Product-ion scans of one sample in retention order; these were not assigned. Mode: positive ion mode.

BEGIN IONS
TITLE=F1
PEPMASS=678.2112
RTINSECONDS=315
73.0278 13
80.0543 9
87.0432 13
89.0597 67
102.0674 25
111.0719 8
117.0910 9
124.0805 63
131.0707 6
133.0851 100
134.0880 10
144.0771 22
146.0942 28
155.0971 14
166.0901 29
168.1071 24
177.1120 49
188.1039 17
199.1253 14
203.0999 6
210.1167 17
212.1362 5
219.1238 5
221.1383 23
232.1321 9
236.1253 6
254.1441 6
279.8127 5
END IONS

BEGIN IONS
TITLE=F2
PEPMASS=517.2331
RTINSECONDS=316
73.0286 10
87.0442 5
89.0600 34
100.9921 5
121.1032 5
133.0859 20
137.0623 6
142.9382 100
143.0495 7
144.0766 6
144.9327 7
174.0731 15
177.1110 18
251.0792 8
270.8174 5
336.8800 6
372.1923 5
419.2593 9
437.2463 12
470.8884 5
END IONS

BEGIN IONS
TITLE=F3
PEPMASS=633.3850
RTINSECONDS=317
73.0277 10
80.0546 11
87.0449 6
89.0594 48
102.0669 56
117.0889 8
124.0803 49
133.0851 100
144.0770 20
146.0945 21
155.0996 23
166.0900 42
168.1080 10
177.1119 68
188.1041 22
190.1206 6
193.1108 13
199.1211 7
210.1167 12
221.1395 17
232.1273 10
254.1410 11
265.1398 6
265.1617 8
276.1573 7
287.1500 6
375.2006 7
393.2057 6
END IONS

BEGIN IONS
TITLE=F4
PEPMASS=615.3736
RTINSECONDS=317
73.0281 12
80.0539 12
87.0437 15
89.0597 52
102.0679 31
124.0807 40
131.0683 5
133.0853 100
134.0902 8
144.0756 12
146.0959 16
155.0972 14
166.0906 18
177.1117 45
188.1027 10
199.1233 12
210.1167 8
221.1379 20
232.1305 11
235.7968 7
243.1522 5
254.1433 8
265.1431 5
265.1646 6
276.1556 7
349.1854 7
437.2377 6
613.3403 7
END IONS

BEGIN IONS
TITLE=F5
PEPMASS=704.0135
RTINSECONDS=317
73.0280 12
80.0555 31
89.0596 49
102.0689 26
117.0922 14
124.0797 40
133.0856 100
144.0770 28
146.0946 23
159.1025 7
166.0873 22
168.1077 19
177.1113 66
188.1037 12
190.1233 14
191.7692 9
199.1253 17
210.1167 9
221.1377 41
232.1318 11
243.1531 8
245.1385 8
254.1438 17
265.1564 7
331.1746 9
644.0111 30
645.0233 7
657.3664 9
END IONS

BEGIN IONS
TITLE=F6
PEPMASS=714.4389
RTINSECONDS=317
73.0295 7
80.0535 16
87.0437 24
89.0602 72
102.0667 41
111.0717 9
117.0908 8
122.0655 8
124.0811 31
131.0742 10
133.0864 100
144.0789 14
146.0933 23
155.0981 32
166.0878 27
168.1000 15
175.0937 8
177.1125 72
188.1040 22
190.1180 11
193.1115 10
199.1192 8
210.1153 17
221.1358 14
232.1333 19
258.1475 8
265.1601 12
309.1896 7
END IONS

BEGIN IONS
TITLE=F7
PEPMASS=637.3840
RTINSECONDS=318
73.0275 10
80.0538 26
87.0434 19
89.0603 54
102.0678 40
117.0907 8
124.0808 62
131.0712 9
133.0857 100
144.0763 33
146.0933 25
155.0987 14
166.0898 25
168.1079 14
175.0933 7
177.1123 61
178.1159 6
188.1031 19
190.1210 6
199.1233 14
210.1157 20
221.1370 14
232.1285 18
235.7926 6
254.1444 8
265.1633 6
291.1723 7
437.2392 6
END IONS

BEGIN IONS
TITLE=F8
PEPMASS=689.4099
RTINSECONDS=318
80.0562 6
89.0603 43
102.0682 31
115.0753 9
117.0914 11
124.0803 37
133.0856 100
137.0623 10
144.0755 16
146.0929 22
155.0982 20
166.0898 18
168.1062 8
175.0945 10
177.1124 50
188.1028 24
190.1195 8
199.1258 23
206.7751 6
210.1130 10
221.1380 19
232.1310 6
243.1522 6
254.1408 6
265.1644 16
280.1459 5
481.2693 6
484.2616 5
END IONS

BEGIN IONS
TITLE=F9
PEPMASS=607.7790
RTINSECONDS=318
73.0296 10
80.0539 19
87.0437 15
89.0600 59
102.0677 36
124.0806 40
133.0858 100
144.0766 31
146.0943 19
155.0976 33
166.0898 36
168.1068 20
175.0936 13
177.1121 71
178.1134 6
188.1010 22
190.1196 10
199.1180 8
210.1154 11
219.1213 7
221.1374 22
232.1281 23
235.7946 11
243.1558 8
254.1425 10
276.1569 19
279.8212 6
309.1636 8
END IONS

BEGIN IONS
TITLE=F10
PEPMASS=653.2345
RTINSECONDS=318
73.0288 7
80.0545 13
87.0449 7
89.0594 29
102.0679 29
113.0591 8
124.0804 35
131.0708 7
133.0856 100
137.0609 5
144.0783 18
146.0936 26
155.1007 18
166.0890 33
168.1057 12
175.0959 11
177.1116 40
178.1138 6
188.1039 15
190.1187 5
199.1253 17
210.1154 18
221.1382 20
232.1263 13
236.1250 9
243.1478 9
254.1421 10
265.1567 6
END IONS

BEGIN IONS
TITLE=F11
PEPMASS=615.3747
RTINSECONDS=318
87.0439 10
89.0592 58
90.0631 6
102.0684 32
111.0719 6
117.0896 9
124.0797 59
133.0853 100
134.0886 7
144.0768 41
146.0918 21
155.0989 26
166.0894 34
168.1064 18
177.1120 80
188.1012 19
190.1203 16
199.1265 14
210.1175 15
221.1382 8
232.1315 22
235.7983 6
254.1429 9
265.1418 8
265.1646 13
279.8165 11
393.2017 9
613.3419 15
END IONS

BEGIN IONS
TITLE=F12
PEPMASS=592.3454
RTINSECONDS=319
73.0277 14
80.0537 15
87.0445 12
89.0599 57
102.0678 60
111.0747 8
115.0768 12
117.0918 14
124.0814 56
131.0691 11
133.0860 100
143.0670 14
144.0782 26
146.0936 35
155.0992 17
166.0898 45
168.1070 9
177.1120 55
188.1026 27
193.1172 8
199.1265 8
210.1168 15
221.1372 11
232.1274 14
254.1427 13
265.1602 13
525.3008 8
529.2146 12
END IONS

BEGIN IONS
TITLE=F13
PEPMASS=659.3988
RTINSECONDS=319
73.0286 20
80.0545 9
87.0427 14
89.0589 58
102.0673 39
115.0743 11
117.0903 16
124.0796 23
131.0703 17
133.0853 100
144.0765 20
146.0940 43
155.0977 24
166.0894 42
168.1058 34
175.0910 11
177.1115 80
188.1023 31
193.1096 8
221.1174 13
221.1394 27
232.1286 11
254.1406 8
265.1621 9
393.2025 9
437.2387 12
525.2834 10
657.3621 11
END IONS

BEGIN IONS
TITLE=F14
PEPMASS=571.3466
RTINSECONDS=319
73.0265 9
80.0543 14
89.0601 70
102.0680 45
117.0907 8
124.0801 27
131.0702 10
133.0851 100
144.0764 18
146.0943 30
155.0979 17
166.0878 27
177.1119 50
188.1048 12
190.1184 14
199.1276 11
210.1163 9
221.1415 15
232.1294 18
235.7911 8
254.1402 10
265.1430 8
276.1565 10
375.2032 7
393.2176 7
488.3542 8
489.3568 9
569.3138 10
END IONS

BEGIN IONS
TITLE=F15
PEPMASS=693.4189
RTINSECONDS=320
73.0294 12
87.0431 15
89.0589 39
102.0684 26
117.0912 17
124.0805 58
131.0685 11
133.0855 100
144.0763 25
146.0947 23
155.0985 23
164.1000 8
166.0916 44
168.1066 10
175.0968 11
177.1116 68
178.1149 8
188.1040 25
199.1236 12
210.1159 26
219.1183 12
221.1382 31
232.1304 14
235.7918 9
239.1508 8
254.1457 12
265.1637 8
279.8135 9
END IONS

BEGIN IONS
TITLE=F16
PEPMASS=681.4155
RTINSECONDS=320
80.0542 13
87.0444 8
89.0590 32
102.0690 17
113.0625 7
117.0914 9
124.0797 28
133.0860 100
134.0882 10
144.0767 24
146.0943 38
155.1003 14
166.0904 31
168.1063 13
175.0954 16
177.1123 63
178.1123 8
188.1040 27
190.1199 18
199.1249 11
210.1184 12
219.1131 6
221.1332 23
232.1263 20
243.1523 13
254.1436 10
265.1664 12
393.2007 7
END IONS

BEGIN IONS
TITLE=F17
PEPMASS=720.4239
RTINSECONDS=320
73.0340 10
80.0540 15
87.0443 10
89.0596 39
102.0669 34
124.0820 31
131.0686 11
133.0849 100
134.0866 13
144.0753 11
146.0923 31
155.0990 12
166.0885 22
168.1060 10
175.0994 9
177.1124 47
188.1025 12
190.1216 9
210.1166 24
221.1337 15
232.1278 14
245.1374 7
254.1415 12
265.1606 16
270.8928 8
276.1555 8
309.1691 9
397.2375 9
END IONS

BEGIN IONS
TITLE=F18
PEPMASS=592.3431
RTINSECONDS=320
73.0286 13
80.0537 20
87.0452 12
89.0593 44
102.0672 29
124.0806 42
133.0851 100
144.0782 16
146.0934 25
155.0989 15
159.1043 5
164.0918 5
166.0896 48
168.1069 11
175.0884 6
177.1123 67
188.1006 23
193.1095 8
210.1179 11
212.1304 6
221.1167 11
221.1391 15
235.7901 8
254.1408 5
265.1638 6
309.1869 13
393.2071 7
516.2817 6
END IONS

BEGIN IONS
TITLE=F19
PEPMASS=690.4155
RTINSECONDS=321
73.0290 8
80.0531 9
87.0432 8
89.0599 85
102.0680 29
113.0605 7
124.0804 44
133.0855 100
134.0901 7
144.0776 27
146.0937 25
155.0999 11
166.0902 26
168.1098 19
177.1113 51
188.1021 24
199.1223 13
210.1155 7
221.1380 18
232.1259 6
234.1185 5
254.1425 7
283.1747 6
298.1670 7
393.2177 7
435.2221 6
553.2938 6
670.8807 6
END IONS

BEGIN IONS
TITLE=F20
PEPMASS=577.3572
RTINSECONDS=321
73.0283 11
87.0435 13
89.0597 64
90.0620 5
102.0674 20
124.0799 55
133.0861 100
137.0621 11
144.0759 25
146.0949 28
155.0975 10
166.0888 20
168.1075 13
175.0978 11
177.1118 51
188.1023 12
192.0986 7
193.1114 9
210.1154 9
219.1196 9
221.1371 27
227.1013 10
232.1306 13
276.1580 5
394.2010 6
452.0480 5
498.9284 7
525.2827 6
END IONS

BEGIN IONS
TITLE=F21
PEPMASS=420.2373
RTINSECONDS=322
130.0644 27
164.0705 2
166.0861 28
167.0916 4
180.1009 18
235.1196 5
236.1295 5
242.9719 2
277.1219 3
280.1198 6
295.1444 100
296.1479 19
END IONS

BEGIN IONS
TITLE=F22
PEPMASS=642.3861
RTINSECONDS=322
73.0281 6
80.0535 8
87.0443 10
89.0594 71
102.0680 38
111.0724 5
113.0589 5
124.0810 22
133.0864 100
144.0766 24
146.0938 48
155.1001 21
166.0898 50
175.0945 6
177.1118 55
178.1127 7
181.0910 6
188.1035 18
190.1194 9
193.1103 6
210.1147 5
212.1299 6
221.1364 17
254.1407 20
276.1520 6
279.8194 6
316.1640 6
639.3611 6
END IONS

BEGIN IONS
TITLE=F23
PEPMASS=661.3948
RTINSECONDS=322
73.0283 8
80.0561 7
89.0605 54
102.0674 44
117.0903 18
124.0814 24
133.0859 100
144.0761 17
146.0933 13
155.0982 17
166.0896 30
168.1068 10
177.1128 62
178.1158 6
188.1001 7
210.1174 26
221.1395 17
222.1418 7
232.1310 8
235.7949 6
243.1525 10
254.1438 12
265.1658 8
279.8206 13
280.1505 7
393.2106 8
613.3447 8
657.3630 8
END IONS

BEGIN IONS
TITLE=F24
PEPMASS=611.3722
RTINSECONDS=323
71.0511 6
73.0292 5
80.0535 9
87.0458 4
89.0598 32
102.0684 28
117.0899 4
124.0809 41
131.0705 7
133.0860 100
134.0885 8
137.0630 8
144.0756 22
146.0951 17
155.1001 22
166.0892 28
177.1119 34
178.1172 6
188.1032 16
210.1178 10
221.1394 15
232.1313 13
235.7936 5
254.1415 5
265.1468 5
309.1946 6
437.2349 6
569.3087 6
END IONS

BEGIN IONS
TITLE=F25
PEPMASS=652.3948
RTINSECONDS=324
73.0294 9
80.0552 8
87.0460 10
89.0592 42
102.0678 44
117.0899 9
124.0811 44
133.0858 100
134.0873 8
144.0782 14
146.0933 13
155.0975 15
166.0889 26
168.1079 7
175.0854 6
177.1125 48
178.1202 8
188.1036 26
190.1209 7
193.1100 7
199.1292 10
206.7763 10
210.1146 6
221.1379 14
232.1272 12
327.1974 6
419.2297 6
525.2995 6
END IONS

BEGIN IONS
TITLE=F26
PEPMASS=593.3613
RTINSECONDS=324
73.0295 8
80.0560 10
87.0439 6
89.0594 31
102.0671 27
115.0741 7
117.0895 9
124.0803 45
133.0856 100
134.0901 6
144.0773 25
146.0915 11
155.0989 28
166.0892 45
168.1068 12
177.1129 41
178.1165 5
188.0997 18
192.0946 6
199.1237 16
210.1138 9
221.1377 15
232.1327 9
235.7905 6
254.1422 9
265.1640 7
525.2819 8
569.3124 6
END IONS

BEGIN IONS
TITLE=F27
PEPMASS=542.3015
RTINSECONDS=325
80.0522 3
87.0437 5
89.0594 6
102.0668 12
102.0921 3
103.0389 3
124.0784 5
133.0841 10
144.0796 8
146.0973 4
162.1130 100
163.1162 5
164.1157 3
166.0864 7
167.8783 2
188.1052 4
225.0623 4
240.1121 5
336.9545 2
339.1761 4
355.2157 3
383.1918 3
416.2318 3
472.2491 3
483.2166 11
END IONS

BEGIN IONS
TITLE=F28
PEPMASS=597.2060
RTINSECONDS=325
73.0283 11
80.0539 13
87.0443 18
89.0601 67
102.0680 29
124.0810 78
133.0863 100
137.0641 9
142.0941 10
144.0752 31
146.0935 46
155.0970 24
166.0906 36
168.1063 9
177.1117 35
178.1152 10
188.1048 22
199.0908 11
210.1139 8
221.1363 25
232.1341 11
254.1422 13
265.1657 9
276.1581 14
299.1408 13
309.1896 7
437.2467 11
481.2637 16
END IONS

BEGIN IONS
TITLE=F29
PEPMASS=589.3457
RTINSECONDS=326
73.0278 13
80.0559 9
87.0424 9
89.0595 67
102.0666 24
117.0901 11
124.0810 51
133.0859 100
144.0773 33
146.0929 44
155.1004 11
166.0885 15
168.1042 14
177.1119 54
178.1186 8
188.1038 20
199.0936 8
199.1241 13
210.1159 14
221.1366 9
235.7917 17
254.1417 11
276.1557 11
283.1761 14
343.1604 9
493.1973 7
493.2450 8
525.2879 12
END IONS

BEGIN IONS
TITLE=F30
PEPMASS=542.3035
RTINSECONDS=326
73.0296 8
89.0604 36
99.9873 5
102.0230 6
102.0672 12
124.0800 11
133.0880 28
136.9189 5
139.0525 7
144.0789 9
147.0453 5
162.1121 100
162.9189 5
163.1158 11
166.0888 6
177.1141 24
182.0990 5
233.0728 9
240.1085 7
277.0970 5
359.8840 5
381.1864 5
416.2399 15
417.2430 6
418.2106 5
483.2151 6
485.2319 4
508.2835 5
END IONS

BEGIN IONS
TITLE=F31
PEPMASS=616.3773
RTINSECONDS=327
73.0285 8
80.0548 5
89.0607 42
102.0679 29
124.0798 25
133.0861 100
144.0772 22
146.0953 15
155.0991 15
166.0899 15
168.1054 6
177.1120 30
188.1037 13
192.1006 6
206.7773 5
212.1325 5
221.1375 15
232.1303 7
235.7908 8
254.1412 5
289.1576 7
301.1524 7
309.1656 7
355.1628 5
403.2183 8
481.2665 7
540.0100 5
613.3417 6
END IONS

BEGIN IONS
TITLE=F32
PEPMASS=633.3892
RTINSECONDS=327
73.0292 9
80.0547 23
87.0433 10
89.0591 38
102.0677 47
113.0570 11
117.0937 7
124.0807 41
133.0862 100
144.0762 29
146.0940 28
155.1004 8
166.0890 60
168.1061 34
177.1118 71
178.1141 8
188.1046 37
199.1247 25
210.1163 23
221.1424 17
236.1209 8
254.1413 10
309.1923 9
329.1737 8
353.1873 8
481.2623 8
534.3082 7
569.3168 7
END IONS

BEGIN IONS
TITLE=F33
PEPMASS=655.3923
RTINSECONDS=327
73.0276 13
80.0559 12
87.0448 18
89.0596 50
102.0681 18
117.0907 10
124.0802 37
131.0701 7
133.0861 100
144.0773 37
146.0931 37
155.0662 9
155.0979 16
166.0898 36
177.0880 8
177.1115 61
188.1069 9
190.1198 12
199.0923 12
210.1160 21
221.1177 12
221.1366 14
232.1290 16
254.1391 21
265.1575 8
276.1563 10
295.1615 8
393.2109 12
END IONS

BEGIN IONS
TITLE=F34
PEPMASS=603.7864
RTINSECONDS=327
73.0287 10
80.0541 15
87.0444 25
89.0599 64
102.0682 43
111.0734 10
117.0914 9
124.0806 69
133.0853 100
144.0761 43
146.0930 38
155.0997 12
166.0897 31
177.1126 77
178.1155 8
188.1035 25
199.1255 7
210.1158 14
221.1166 13
221.1378 13
232.1302 12
254.1408 12
265.1424 7
276.1554 16
283.1779 11
375.1950 9
393.2152 14
481.2669 10
END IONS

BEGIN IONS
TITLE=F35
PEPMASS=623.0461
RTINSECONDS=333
89.0596 15
102.0679 11
124.0804 7
133.0858 12
177.1122 5
188.1038 5
331.9540 14
351.9587 9
393.9703 20
395.9674 4
413.9765 13
415.9722 16
455.9905 16
457.9855 5
475.9940 22
477.9906 40
478.9887 4
494.0013 5
540.0065 100
541.0118 10
558.0186 33
559.0207 5
END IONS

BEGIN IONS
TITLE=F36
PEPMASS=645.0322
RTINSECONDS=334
73.0643 10
87.0434 9
89.0600 67
102.0671 23
117.0918 10
124.0819 43
133.0858 100
144.0815 10
146.0945 28
155.1015 21
161.1174 11
166.0890 47
177.1119 73
188.1015 42
210.1195 11
212.1309 9
221.1415 21
232.1302 26
248.1233 9
254.1440 14
265.1605 9
276.1555 12
294.8405 10
331.1804 11
440.8423 9
481.2623 9
507.2937 11
620.8939 9
END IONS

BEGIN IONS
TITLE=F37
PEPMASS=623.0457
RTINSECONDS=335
89.0591 17
102.0681 5
124.0812 4
133.0866 10
177.1137 5
289.9406 5
331.9536 9
351.9603 8
393.9688 17
395.9644 4
413.9779 14
415.9736 14
455.9888 22
457.9877 7
475.9958 22
476.9932 5
477.9900 35
478.9823 5
540.0079 100
541.0113 9
558.0175 28
END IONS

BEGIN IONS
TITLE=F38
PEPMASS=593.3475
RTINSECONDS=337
73.0295 7
80.0534 8
89.0602 32
90.0635 3
99.9881 5
102.0687 15
124.0779 16
133.0863 18
144.0761 13
168.1077 4
177.1121 8
180.1022 100
181.1037 8
221.1145 4
221.1355 3
233.0719 6
254.1402 4
262.9222 3
277.0951 3
303.1707 45
304.1758 9
309.1976 4
343.1680 10
344.1735 5
345.1706 4
393.2098 4
468.2436 9
525.2910 4
END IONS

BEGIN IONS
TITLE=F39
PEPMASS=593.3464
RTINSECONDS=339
73.0290 2
89.0591 4
102.0671 3
124.0762 7
133.0851 7
146.0940 3
166.0864 2
177.1132 2
180.1018 100
181.1056 12
303.1698 62
304.1733 12
343.1677 14
344.1736 13
468.2474 11
469.2516 3
END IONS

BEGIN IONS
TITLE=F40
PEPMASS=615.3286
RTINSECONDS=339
73.0282 8
87.0448 11
89.0586 27
102.0678 13
124.0789 12
133.0841 35
144.0762 12
146.0590 5
146.0963 8
166.0893 7
168.1080 10
175.0915 9
177.1133 18
202.0842 46
203.0912 7
209.1066 7
221.1465 6
251.0812 6
277.0987 5
303.1676 6
313.1519 100
314.1532 18
325.1505 48
326.1586 15
383.7131 5
490.2325 16
492.2509 7
613.3400 6
END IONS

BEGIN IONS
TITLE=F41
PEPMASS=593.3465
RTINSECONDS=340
89.0603 4
124.0756 6
180.1019 100
181.1065 10
303.1706 48
304.1731 10
343.1657 10
344.1730 8
345.1757 4
468.2514 7
470.2631 3
END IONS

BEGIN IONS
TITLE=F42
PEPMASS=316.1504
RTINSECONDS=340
124.0763 12
125.0794 6
158.0012 5
159.1166 7
178.0534 6
180.1015 100
181.1067 8
199.9555 5
204.0288 22
206.0484 14
222.0415 21
224.0541 7
240.0555 25
242.0728 9
254.0660 6
258.0661 13
END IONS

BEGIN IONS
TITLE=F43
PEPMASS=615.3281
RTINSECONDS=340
73.0299 3
80.0548 3
89.0599 16
99.9864 7
102.0685 8
124.0768 6
133.0865 25
144.0748 9
146.0599 7
146.0899 5
155.0989 3
166.0897 7
177.1107 11
188.1044 6
202.0847 51
203.0821 6
221.1387 5
254.1494 4
281.1615 12
303.1767 3
313.1528 100
314.1542 13
315.1710 10
325.1515 57
326.1552 16
327.1708 5
490.2318 11
525.2838 4
END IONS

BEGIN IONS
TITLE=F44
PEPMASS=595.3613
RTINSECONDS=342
124.0761 6
180.1018 100
181.1051 13
303.1702 33
304.1743 5
305.1827 2
343.1637 3
345.1796 3
468.2502 2
470.2622 5
END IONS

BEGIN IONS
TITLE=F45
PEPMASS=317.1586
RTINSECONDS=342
83.0844 6
93.0700 6
96.0821 4
122.0958 5
124.0736 8
138.0898 7
160.9181 4
166.0854 12
177.0882 5
180.1009 100
181.1056 10
192.0359 6
204.0315 16
206.0532 21
222.0427 20
224.0557 10
240.0550 13
242.0713 11
254.0620 5
258.0626 12
272.0789 5
END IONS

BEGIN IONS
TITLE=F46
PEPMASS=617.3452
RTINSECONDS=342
89.0579 10
124.0800 6
133.0850 17
144.0775 5
148.0732 7
166.0941 5
177.1127 11
202.0844 52
203.0894 6
289.9396 6
313.1520 100
314.1567 23
315.1678 32
316.1733 7
325.1560 40
326.1528 5
327.1641 14
393.9722 12
413.9802 9
415.9734 7
455.9899 9
457.9795 5
463.2519 5
475.9968 5
477.9894 15
540.0058 58
558.0137 24
615.3199 8
END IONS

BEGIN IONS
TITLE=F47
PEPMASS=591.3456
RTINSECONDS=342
89.0593 4
124.0803 4
133.0856 6
166.0889 2
177.1140 6
180.1019 48
181.1066 3
303.1708 100
304.1742 11
305.1853 12
468.2475 11
469.2542 3
470.2639 7
END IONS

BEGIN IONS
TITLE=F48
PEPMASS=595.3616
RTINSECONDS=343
124.0758 6
180.1021 100
181.1052 13
303.1708 29
304.1730 6
343.1637 4
344.1722 4
345.1781 2
468.2484 3
470.2669 4
END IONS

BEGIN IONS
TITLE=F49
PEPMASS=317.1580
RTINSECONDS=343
84.9606 4
99.9865 5
124.0739 9
138.0916 11
180.1015 100
181.1084 10
204.0329 30
206.0481 22
208.9774 6
214.9148 5
222.0462 8
224.0559 10
240.0563 13
242.0688 11
258.0659 11
END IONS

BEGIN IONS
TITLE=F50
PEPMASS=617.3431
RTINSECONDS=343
73.0280 7
89.0581 9
102.0672 7
133.0871 19
146.0950 9
177.1138 13
180.1019 12
188.0665 6
190.0849 6
202.0843 83
203.0867 7
277.0927 5
313.1523 100
314.1563 27
315.1685 76
316.1710 10
325.1514 56
326.1566 26
327.1698 14
393.9710 23
413.9762 8
455.9870 19
475.9934 12
477.9914 19
490.2291 11
540.0078 92
558.0213 25
615.3143 38
END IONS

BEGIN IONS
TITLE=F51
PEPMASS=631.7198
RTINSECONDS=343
80.0556 22
89.0596 78
101.0589 15
102.0682 25
113.0610 20
117.0895 18
124.0815 100
133.0859 78
134.0906 20
135.0884 15
144.0751 22
146.0945 24
155.1011 15
166.0900 59
175.0968 17
177.1130 76
188.1069 22
221.1160 17
221.1392 17
232.1298 19
254.1427 36
284.1353 16
385.1540 15
415.2533 17
454.2177 16
506.1941 19
508.2148 41
510.2298 29
END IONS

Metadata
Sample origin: Homo sapiens
Mass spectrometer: maXis
Preparation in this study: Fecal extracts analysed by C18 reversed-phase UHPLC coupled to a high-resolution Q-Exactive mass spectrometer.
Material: feces
Clinical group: Crohn's disease
Dataset: IBD Severity Part 2 Human Samples
MassIVE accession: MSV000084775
